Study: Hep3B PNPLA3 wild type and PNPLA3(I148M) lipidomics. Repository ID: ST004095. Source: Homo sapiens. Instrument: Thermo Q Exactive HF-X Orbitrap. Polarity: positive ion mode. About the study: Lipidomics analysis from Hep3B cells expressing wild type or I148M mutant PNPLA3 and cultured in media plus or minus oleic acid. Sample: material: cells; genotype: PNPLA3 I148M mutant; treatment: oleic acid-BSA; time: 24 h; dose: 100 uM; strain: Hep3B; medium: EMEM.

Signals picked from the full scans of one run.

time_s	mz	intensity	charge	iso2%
52	261.1307	6.6e6	1	-
52	226.9514	2.4e6	-	-
52	305.1568	1.0e6	1	-
52	258.1099	6.5e5	-	-
52	277.1046	6.0e5	-	-
52	202.1801	6.0e5	1	-
52	300.2015	6.0e5	1	-
52	430.9136	5.6e5	-	-
52	362.9259	5.6e5	-	-
53	239.1487	2.3e6	1	-
53	256.1753	1.3e6	1	-
53	245.0994	1.2e6	-	-
53	340.2591	1.2e6	1	-
53	414.3364	9.9e5	1	-
53	231.1202	9.4e5	1	-
53	212.1491	8.3e5	-	-
53	362.2411	8.1e5	-	-
54	275.1462	1.3e6	1	-
54	213.1096	1.1e6	-	-
54	201.1096	6.0e5	-	-
56	215.1253	5.0e6	1	-
56	271.1514	8.2e5	1	-
57	398.3414	5.7e6	1	4
57	257.1357	3.1e6	1	-
57	229.1409	1.9e6	1	-
57	209.2011	1.9e6	1	-
57	331.2086	1.7e6	-	-
57	233.0783	1.6e6	1	-
57	267.1564	1.2e6	1	-
57	284.1180	8.7e5	1	-
57	240.1804	7.8e5	-	-
58	299.1099	5.3e6	1	-
58	251.1851	2.2e6	1	9
58	225.1385	1.6e6	1	-
58	254.1361	9.4e5	-	-
58	315.1776	9.0e5	-	-
58	309.2267	6.9e5	-	-
58	309.1669	6.7e5	-	-
59	322.1857	1.8e6	1	-
59	277.1280	1.2e6	1	-
59	207.1590	1.1e6	1	27
59	294.1544	8.6e5	-	-
59	224.1855	7.8e5	-	-
60	251.1640	5.7e5	1	-
61	261.1095	5.3e6	1	-
61	232.1905	5.6e5	-	-
62	259.1227	8.3e5	1	-
62	284.1854	5.9e5	-	-
63	228.1957	1.2e6	-	-
63	273.0907	6.5e5	1	-
63	239.1276	6.0e5	-	-
65	357.9558	2.4e6	1	59
65	340.2113	5.3e5	-	-
65	343.2087	8.4e5	1	-
67	338.2532	2.3e6	-	-
67	488.2996	2.2e6	1	5
67	318.1907	1.2e6	-	-
67	322.2584	9.9e5	1	-
67	321.2269	7.3e5	-	-
67	366.2846	7.0e5	1	-
67	503.3108	5.3e5	1	-
67	281.1380	2.6e6	1	-
67	299.1826	2.1e6	1	-
68	294.2272	1.3e6	-	-
68	277.2006	5.7e5	-	-
69	488.2639	3.9e6	1	6
69	514.3159	1.6e6	1	-
69	446.2531	1.3e6	1	-
69	229.6741	9.4e5	-	-
69	473.2641	7.1e5	1	-
69	376.2327	6.4e5	1	-
70	453.1669	6.5e6	1	6
70	225.1959	3.3e6	1	-
70	474.2845	2.7e6	1	-
70	544.3628	1.1e6	-	-
71	332.1489	2.2e6	1	-
71	315.1221	9.9e5	1	-
72	360.1800	3.0e6	1	-
73	331.2488	1.8e6	1	-
73	230.1901	6.8e5	-	-
73	353.0780	6.6e5	-	-
74	313.3210	6.3e6	1	-
74	343.2951	2.1e6	1	-
74	240.2320	8.0e5	1	-
75	288.2894	2.2e6	1	-
77	272.2582	6.5e5	1	-
83	306.2636	4.8e6	1	2
84	304.2996	5.3e6	1	2
84	289.2371	6.0e5	1	-
86	387.1910	8.6e5	1	-
87	388.2114	5.0e6	1	3
88	343.1537	2.3e6	1	3
88	381.1095	1.0e6	1	6
88	356.3631	5.1e5	1	-
88	360.1801	3.3e6	1	4
89	288.2530	2.6e6	1	-
90	312.2294	5.0e5	-	-
93	298.2738	1.1e6	1	-
93	280.2632	1.0e6	1	-
93	291.2315	7.7e5	1	-
94	267.1717	3.2e6	1	-
95	298.3465	1.0e6	1	-
97	371.3264	6.5e5	1	-
98	378.3209	5.5e5	1	-
100	301.1407	6.6e6	1	2
100	324.2166	2.9e6	1	2
100	342.1672	1.6e6	1	-
100	317.1147	1.6e6	1	9
100	579.2924	1.2e6	1	7
100	323.1962	6.5e5	1	-
100	209.0807	5.6e5	1	-
105	468.3082	5.3e5	1	-
108	468.3891	9.2e5	1	-
109	512.4154	1.3e6	1	6
109	556.4415	1.3e6	1	7
109	732.5464	6.4e5	-	-
109	526.2926	5.2e5	1	-
112	544.3395	1.3e6	1	6
114	332.3309	2.0e6	1	3
115	494.3238	2.5e6	1	5
115	502.2925	1.1e6	1	-
116	520.3394	8.4e5	1	-
122	678.4784	5.0e5	1	-
123	634.4522	5.3e5	1	12
125	590.4259	6.6e5	1	10
125	482.3239	1.2e6	1	4
127	316.2844	9.6e5	1	-
127	790.5881	6.1e5	-	-
127	546.3997	5.9e5	1	-
127	326.3778	2.9e6	1	3
127	746.5618	8.7e5	-	-
127	502.3735	5.2e5	1	-
130	330.3364	8.8e5	1	-
134	339.2892	1.3e6	1	-
135	703.5391	5.1e5	-	-
136	302.3051	1.6e6	1	-
148	688.5199	1.1e6	1	11
149	482.4048	1.8e6	1	-
149	644.4939	1.7e6	1	10
149	394.3524	6.4e5	-	-
150	400.3417	3.2e6	1	4
151	350.3261	8.1e5	1	-
152	600.4677	2.0e6	1	9
152	311.2553	8.9e5	1	-
153	438.3785	1.0e6	-	-
154	556.4415	2.7e6	1	7
154	275.2772	5.7e5	1	-
155	512.4154	3.2e6	1	5
155	518.3215	1.9e6	1	-
155	339.2891	5.6e5	1	-
156	760.5780	6.0e5	-	-
156	286.3101	5.4e5	1	-
157	468.3891	2.9e6	1	6
157	454.2923	2.6e6	1	4
160	424.3627	2.3e6	1	77
160	540.4466	1.5e6	-	-
160	628.4989	1.4e6	-	-
160	496.4201	1.3e6	-	-
160	672.5249	1.1e6	1	-
162	716.5511	7.8e5	1	-
162	408.3680	5.2e5	1	-
163	469.3131	2.5e6	1	-
163	380.3366	1.7e6	1	-
163	363.3100	9.0e5	1	-
163	492.3889	7.7e5	1	-
163	246.2426	6.4e5	1	-
163	532.9791	6.0e5	-	-
163	525.8559	5.6e5	-	-
164	551.3805	6.1e6	1	5
164	567.3549	6.2e5	1	-
165	544.3366	1.4e6	1	9
165	319.2839	5.7e5	1	-
167	336.3103	9.7e5	1	-
167	486.3454	8.8e5	-	-
167	509.3339	7.3e5	1	-
167	346.3328	5.3e5	-	-
167	480.3080	7.0e6	1	5
167	360.3619	1.4e6	1	-
168	297.2401	6.4e5	-	-
175	637.3049	1.1e6	1	8
176	654.3315	1.4e6	1	6
178	376.2631	1.7e6	1	5
182	480.3447	1.5e6	1	-
187	357.2033	6.1e5	1	-
188	335.2213	6.7e5	1	-
188	482.3607	1.1e6	1	-
191	344.3157	5.2e5	1	-
192	510.3553	3.7e6	1	5
192	408.2928	2.0e6	1	4
192	470.2146	5.4e5	1	48
198	358.3676	1.0e6	1	-
207	554.1757	1.2e6	1	35
208	371.1010	7.1e5	1	17
221	716.5512	9.2e5	-	-
225	672.5252	1.5e6	1	8
226	650.4386	1.9e6	1	-
229	628.4990	1.8e6	1	8
229	428.3724	6.5e5	1	-
230	374.3626	5.2e5	1	-
232	584.4729	2.6e6	1	7
